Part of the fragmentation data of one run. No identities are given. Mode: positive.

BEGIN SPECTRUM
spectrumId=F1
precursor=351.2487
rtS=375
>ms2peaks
351.249; 1000
336.338; 376
349.207; 198
184.065; 173
294.280; 147
188.927; 138
275.173; 136
247.181; 132
295.286; 119
177.088; 118
235.091; 118
95.994; 110
313.076; 110
187.095; 105
264.267; 105
304.096; 105
END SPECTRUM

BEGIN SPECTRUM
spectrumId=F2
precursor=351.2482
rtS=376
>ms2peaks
351.249; 1000
349.232; 253
336.328; 177
184.075; 136
349.270; 69
307.309; 67
312.008; 64
122.056; 62
206.124; 59
179.105; 56
304.233; 56
145.094; 55
END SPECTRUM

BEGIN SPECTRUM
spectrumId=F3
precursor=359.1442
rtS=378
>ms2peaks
359.145; 1000
303.085; 196
149.017; 74
301.143; 31
247.010; 17
275.131; 16
317.199; 15
298.285; 14
159.121; 14
119.052; 14
132.094; 13
245.073; 13
304.079; 13
330.121; 12
293.178; 12
302.146; 11
251.101; 11
289.204; 11
END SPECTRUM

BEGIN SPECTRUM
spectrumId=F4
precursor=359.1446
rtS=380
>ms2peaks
359.143; 1000
149.025; 184
303.087; 180
301.145; 125
303.033; 62
142.044; 54
297.272; 35
95.078; 34
145.105; 34
123.120; 29
161.137; 28
102.086; 28
219.161; 26
288.226; 25
307.250; 25
296.107; 24
219.058; 24
156.072; 23
END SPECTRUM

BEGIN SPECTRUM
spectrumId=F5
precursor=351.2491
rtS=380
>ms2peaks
351.248; 1000
149.023; 251
209.107; 75
276.193; 75
304.206; 67
237.121; 54
184.078; 46
240.269; 44
184.055; 41
279.296; 39
209.072; 34
107.087; 33
165.081; 33
286.177; 33
308.260; 32
349.125; 30
307.323; 29
123.074; 28
END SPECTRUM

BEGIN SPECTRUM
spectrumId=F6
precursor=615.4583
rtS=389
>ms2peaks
319.226; 1000
184.073; 456
320.228; 283
487.275; 177
408.216; 138
460.266; 111
163.036; 110
233.154; 95
317.226; 92
261.043; 91
302.200; 90
612.381; 90
487.214; 89
137.046; 88
375.073; 85
319.092; 83
331.224; 82
301.147; 78
END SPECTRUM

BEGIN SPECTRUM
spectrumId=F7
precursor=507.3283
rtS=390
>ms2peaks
507.329; 1000
137.045; 334
136.059; 245
184.072; 171
104.104; 101
136.019; 40
357.209; 40
381.167; 32
504.306; 31
159.080; 30
163.038; 25
199.104; 25
346.176; 24
310.227; 23
445.258; 22
203.184; 22
124.993; 21
219.157; 21
END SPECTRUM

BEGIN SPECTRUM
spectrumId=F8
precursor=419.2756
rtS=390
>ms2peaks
419.274; 1000
184.074; 109
121.102; 77
381.348; 61
309.249; 59
145.095; 59
147.073; 57
159.119; 55
199.149; 55
219.168; 52
157.105; 51
147.108; 51
111.081; 48
175.110; 47
293.125; 46
374.250; 44
399.321; 43
203.020; 41
END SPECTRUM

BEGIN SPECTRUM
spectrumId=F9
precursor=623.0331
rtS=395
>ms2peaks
540.006; 1000
623.032; 912
477.988; 399
558.018; 280
475.990; 236
455.991; 228
393.968; 200
184.073; 195
541.009; 165
415.971; 158
413.978; 115
351.959; 100
331.942; 89
283.022; 70
411.976; 69
289.946; 68
476.996; 62
457.965; 61
END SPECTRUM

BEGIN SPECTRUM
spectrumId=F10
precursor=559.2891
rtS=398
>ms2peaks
261.037; 1000
262.040; 173
184.076; 141
559.287; 132
321.215; 76
203.025; 71
260.984; 65
261.992; 59
499.317; 55
219.160; 48
109.101; 46
556.450; 45
245.197; 38
260.938; 38
557.352; 38
556.309; 37
126.022; 37
450.282; 35
END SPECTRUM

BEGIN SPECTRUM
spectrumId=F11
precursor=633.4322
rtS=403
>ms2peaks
633.432; 1000
184.073; 67
321.237; 35
631.392; 31
261.030; 28
261.050; 26
333.237; 18
335.192; 18
631.350; 17
227.143; 15
265.134; 15
630.400; 15
424.216; 14
319.218; 14
335.255; 14
137.037; 13
109.099; 13
337.236; 13
END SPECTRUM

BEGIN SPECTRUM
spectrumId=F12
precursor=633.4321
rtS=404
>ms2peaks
633.432; 1000
184.066; 105
261.038; 104
321.242; 93
219.175; 77
138.057; 32
104.108; 29
261.004; 27
630.401; 26
631.407; 26
414.375; 25
203.042; 21
176.165; 21
630.276; 21
316.203; 20
101.109; 20
350.313; 20
617.354; 19
END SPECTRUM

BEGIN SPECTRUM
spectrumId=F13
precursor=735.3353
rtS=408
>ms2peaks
184.071; 1000
261.033; 427
437.297; 210
438.304; 180
321.242; 136
441.268; 127
732.420; 101
319.237; 94
497.290; 88
262.019; 83
283.014; 76
184.038; 70
319.192; 70
732.503; 70
219.181; 61
343.204; 60
377.247; 60
341.297; 59
END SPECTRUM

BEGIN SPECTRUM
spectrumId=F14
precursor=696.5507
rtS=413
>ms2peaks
184.073; 1000
696.547; 317
313.271; 291
605.468; 131
293.218; 109
275.191; 107
229.145; 78
693.522; 56
163.039; 55
314.274; 54
155.106; 53
481.351; 53
694.493; 52
606.473; 50
227.127; 49
130.046; 47
267.160; 45
225.107; 43
END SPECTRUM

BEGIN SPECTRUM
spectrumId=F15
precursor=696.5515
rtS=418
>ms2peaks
184.074; 1000
696.557; 317
293.212; 136
313.270; 132
185.078; 111
353.182; 109
225.112; 103
605.485; 97
606.477; 89
275.200; 88
109.098; 84
605.438; 61
363.235; 55
365.257; 51
367.240; 50
481.350; 48
694.353; 45
607.484; 44
END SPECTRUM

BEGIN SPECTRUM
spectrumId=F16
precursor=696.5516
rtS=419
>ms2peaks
184.071; 1000
696.549; 489
605.470; 258
293.209; 202
313.271; 162
367.249; 149
275.200; 128
155.111; 119
185.082; 108
606.474; 89
167.149; 81
159.111; 76
139.108; 74
409.348; 69
229.144; 67
225.112; 66
365.271; 63
694.468; 60
END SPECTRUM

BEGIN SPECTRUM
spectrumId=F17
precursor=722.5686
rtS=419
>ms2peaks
184.072; 1000
542.500; 119
339.285; 106
631.509; 67
720.562; 61
293.205; 53
385.174; 52
353.180; 48
184.021; 46
185.080; 46
219.159; 44
183.991; 44
331.215; 42
435.289; 42
632.508; 40
151.107; 39
293.178; 38
349.239; 38
END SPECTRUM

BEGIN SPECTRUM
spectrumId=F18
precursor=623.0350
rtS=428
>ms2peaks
540.005; 1000
623.035; 995
477.992; 482
558.015; 353
184.073; 277
393.970; 258
475.994; 207
455.983; 185
331.953; 181
415.972; 164
413.975; 161
541.008; 157
457.979; 117
293.206; 97
539.876; 89
351.950; 81
289.941; 78
478.983; 78
END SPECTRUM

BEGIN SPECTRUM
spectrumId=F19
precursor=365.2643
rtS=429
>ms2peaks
363.281; 1000
363.244; 988
363.313; 988
148.113; 454
252.065; 431
184.073; 408
END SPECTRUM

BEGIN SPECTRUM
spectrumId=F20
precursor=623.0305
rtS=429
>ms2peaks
623.030; 1000
540.004; 856
477.987; 343
558.013; 307
475.993; 305
455.983; 234
393.965; 215
184.074; 187
541.011; 164
413.976; 129
415.974; 125
331.951; 124
351.956; 107
353.952; 100
289.937; 84
416.963; 70
311.953; 69
373.965; 69
END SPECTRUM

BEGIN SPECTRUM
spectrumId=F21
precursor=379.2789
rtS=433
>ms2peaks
379.281; 1000
360.263; 367
377.260; 153
346.249; 112
171.087; 107
339.201; 104
377.296; 99
340.218; 98
220.171; 95
342.236; 86
361.232; 86
310.267; 76
332.279; 73
149.027; 67
361.952; 67
360.227; 66
276.191; 64
244.144; 62
END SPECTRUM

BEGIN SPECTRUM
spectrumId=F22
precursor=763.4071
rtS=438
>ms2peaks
763.400; 1000
643.360; 861
703.380; 466
261.038; 344
644.370; 277
704.383; 252
184.073; 250
645.377; 77
705.386; 74
436.241; 57
393.300; 51
644.212; 42
704.295; 40
416.280; 40
643.196; 34
260.983; 33
761.476; 33
394.303; 32
END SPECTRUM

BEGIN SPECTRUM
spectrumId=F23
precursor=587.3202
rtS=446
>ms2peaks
261.037; 1000
587.322; 191
262.042; 122
349.273; 109
163.034; 53
184.077; 42
585.364; 41
216.119; 36
585.281; 29
261.996; 29
301.219; 26
525.368; 26
145.106; 23
465.352; 23
203.029; 23
174.059; 22
219.134; 22
161.057; 22
END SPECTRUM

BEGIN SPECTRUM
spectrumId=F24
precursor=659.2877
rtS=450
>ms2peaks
659.285; 1000
303.081; 185
261.029; 156
184.074; 109
335.248; 103
347.262; 79
219.176; 70
656.421; 64
335.221; 61
208.203; 58
657.324; 51
657.435; 46
304.080; 42
313.265; 42
301.211; 39
209.119; 37
657.527; 35
333.276; 34
END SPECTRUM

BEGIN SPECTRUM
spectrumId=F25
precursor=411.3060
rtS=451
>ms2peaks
411.308; 1000
145.101; 26
409.195; 20
123.122; 16
206.119; 16
107.084; 16
319.217; 15
192.190; 15
110.103; 14
184.047; 14
255.139; 14
173.127; 14
249.199; 14
368.213; 14
END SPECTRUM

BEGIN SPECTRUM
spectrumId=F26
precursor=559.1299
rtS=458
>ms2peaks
559.130; 1000
287.010; 37
227.033; 31
225.058; 26
300.059; 25
357.048; 24
285.019; 23
299.062; 21
355.073; 18
223.063; 17
226.047; 15
556.314; 14
557.327; 14
95.047; 14
304.023; 13
301.221; 13
224.125; 12
261.035; 12
END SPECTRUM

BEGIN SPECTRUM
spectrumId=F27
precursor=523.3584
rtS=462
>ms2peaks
523.355; 1000
521.359; 192
184.071; 149
245.112; 61
147.996; 55
303.220; 55
211.083; 47
208.178; 46
209.073; 43
353.279; 42
211.100; 42
212.111; 41
180.079; 40
487.285; 39
109.103; 37
266.181; 35
208.128; 32
225.157; 32
END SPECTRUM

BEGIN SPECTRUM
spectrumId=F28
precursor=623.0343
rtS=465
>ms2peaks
623.034; 1000
540.003; 970
558.018; 332
184.073; 208
477.987; 204
393.957; 180
455.981; 170
331.951; 159
475.992; 158
413.971; 122
415.980; 119
351.957; 117
540.998; 97
269.934; 74
219.177; 70
621.380; 68
289.940; 67
413.935; 60
END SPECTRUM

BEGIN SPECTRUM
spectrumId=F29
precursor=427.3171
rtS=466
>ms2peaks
427.315; 1000
425.312; 71
121.100; 37
183.118; 31
189.087; 30
207.143; 30
184.078; 30
107.086; 29
411.322; 27
127.016; 26
147.114; 26
106.073; 25
242.292; 25
174.087; 24
175.150; 23
386.212; 23
351.355; 22
135.126; 22
END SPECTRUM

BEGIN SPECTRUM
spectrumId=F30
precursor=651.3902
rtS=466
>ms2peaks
615.423; 1000
651.391; 873
649.382; 689
613.407; 596
616.421; 360
184.076; 296
614.413; 219
613.328; 119
617.441; 72
615.302; 67
279.225; 66
315.221; 57
616.303; 53
203.046; 51
631.489; 49
613.264; 47
219.175; 46
261.032; 40
END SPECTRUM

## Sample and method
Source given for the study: animalia
Acquired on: maXis
Preparation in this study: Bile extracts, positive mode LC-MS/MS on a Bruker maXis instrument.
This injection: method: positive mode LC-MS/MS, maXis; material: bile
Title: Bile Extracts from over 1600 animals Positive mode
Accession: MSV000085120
